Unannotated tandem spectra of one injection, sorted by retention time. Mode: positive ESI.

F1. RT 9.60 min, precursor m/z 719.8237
658.520 [17]; 631.350 [19]; 414.268 [21];
379.910 [26]; 336.945 [32]; 310.940 [29];
305.133 [17]; 226.950 [100]; 158.959 [17];
135.001 [17]

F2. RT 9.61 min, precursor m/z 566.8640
564.356 [8]; 497.382 [9]; 492.361 [7];
466.527 [11]; 430.923 [7]; 295.094 [7];
235.129 [6]; 228.945 [7]; 226.950 [100];
158.963 [56]

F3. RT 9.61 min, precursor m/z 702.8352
566.893 [13]; 431.921 [9]; 430.905 [14];
417.353 [8]; 388.840 [7]; 362.925 [38];
360.894 [7]; 226.950 [100]; 159.964 [7];
158.960 [21]

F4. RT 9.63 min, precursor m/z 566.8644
434.878 [9]; 344.125 [8]; 227.984 [7];
227.950 [13]; 226.950 [100]; 225.148 [8];
175.004 [9]; 160.963 [8]; 158.962 [26];
156.948 [7]

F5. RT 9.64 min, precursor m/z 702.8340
502.897 [8]; 498.923 [8]; 446.887 [8];
430.909 [17]; 362.925 [31]; 362.858 [10];
296.943 [11]; 227.958 [14]; 226.950 [100];
158.964 [10]

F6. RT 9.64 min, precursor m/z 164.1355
150.123 [11]; 149.120 [19]; 148.109 [25];
146.093 [11]; 136.106 [19]; 135.104 [100];
134.096 [72]; 121.088 [34]; 120.081 [52];
108.079 [12]

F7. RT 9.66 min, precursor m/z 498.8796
497.368 [14]; 496.577 [10]; 481.418 [11];
446.294 [12]; 296.154 [10]; 294.933 [12];
252.877 [14]; 226.952 [76]; 222.089 [10];
158.963 [100]

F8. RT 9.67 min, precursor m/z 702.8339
566.907 [6]; 498.896 [7]; 467.555 [6];
401.232 [6]; 362.923 [40]; 265.967 [6];
237.114 [6]; 226.951 [100]; 181.088 [6];
158.963 [13]

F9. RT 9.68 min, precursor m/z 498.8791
450.385 [10]; 421.289 [12]; 297.278 [10];
295.014 [11]; 294.932 [9]; 227.027 [11];
226.950 [71]; 219.174 [11]; 159.961 [11];
158.963 [100]

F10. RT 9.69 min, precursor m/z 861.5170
750.397 [38]; 749.418 [30]; 694.357 [42];
693.365 [100]; 675.354 [29]; 638.322 [27];
527.295 [43]; 471.241 [41]; 415.174 [28];
226.948 [38]

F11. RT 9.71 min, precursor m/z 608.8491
605.394 [17]; 378.899 [15]; 336.925 [24];
271.043 [13]; 254.975 [14]; 226.950 [48];
200.950 [100]; 197.079 [12]; 175.950 [14];
158.961 [23]

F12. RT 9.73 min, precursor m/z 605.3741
603.498 [37]; 603.421 [48]; 472.909 [42];
404.913 [44]; 336.924 [100]; 333.952 [32];
265.964 [29]; 226.953 [43]; 200.950 [63];
153.125 [34]

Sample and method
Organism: Acropora yongei
Acquired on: maXis
Study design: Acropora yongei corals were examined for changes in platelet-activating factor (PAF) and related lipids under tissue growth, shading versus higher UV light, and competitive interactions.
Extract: 70% methanol
Material: coral tissue extract
Method: C18 UPLC, positive ESI, maXis Q-TOF
Dataset: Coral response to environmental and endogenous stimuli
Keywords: coral, bleaching, growth, ontogeny
Repository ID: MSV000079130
